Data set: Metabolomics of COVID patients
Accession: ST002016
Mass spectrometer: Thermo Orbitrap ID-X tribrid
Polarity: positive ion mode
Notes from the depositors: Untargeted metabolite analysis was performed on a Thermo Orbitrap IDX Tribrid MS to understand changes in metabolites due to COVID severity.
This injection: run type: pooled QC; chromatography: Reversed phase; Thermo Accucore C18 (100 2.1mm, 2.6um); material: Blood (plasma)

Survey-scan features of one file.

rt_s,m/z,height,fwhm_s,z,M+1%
131,293.113,2.4e5,10,-,-
132,159.149,2.1e5,6,-,-
132,518.088,1.6e5,4,-,-
133,213.123,1.2e6,20,1,12
133,107.049,7.8e5,25,-,-
133,527.083,6.6e5,6,1,25
133,118.123,4.3e5,11,-,-
133,204.134,3.3e5,6,-,-
133,103.054,2.7e5,4,-,-
133,160.133,2.0e5,14,-,-
133,137.060,4.1e5,5,-,-
133,136.072,3.9e5,3,-,-
133,469.078,2.9e5,4,-,-
133,118.065,2.4e5,5,-,-
133,109.065,1.8e5,6,-,-
134,121.065,1.1e6,4,-,-
134,183.078,8.0e5,4,-,-
134,176.038,2.9e5,6,-,-
134,363.155,2.8e5,3,-,-
134,137.073,1.7e5,4,-,-
134,204.063,3.9e5,5,-,-
135,182.085,1.2e6,6,-,-
135,262.129,3.8e5,4,-,-
135,316.083,2.2e5,11,-,-
136,127.039,1.7e5,6,-,-
136,133.033,1.6e5,2,-,-
136,164.074,1.3e6,4,1,13
136,102.055,1.1e6,5,-,-
136,208.064,2.0e5,5,-,-
136,265.059,1.6e5,6,-,-
137,144.992,2.1e5,47,-,-
137,203.983,2.0e5,9,-,-
137,202.107,1.6e5,6,-,-
138,206.980,5.7e5,9,-,-
138,293.055,4.6e5,6,-,-
138,219.134,4.5e5,7,-,-
138,265.022,2.8e5,6,-,-
138,176.052,2.8e5,6,-,-
138,119.016,2.7e5,4,-,-
138,240.979,1.8e5,8,-,-
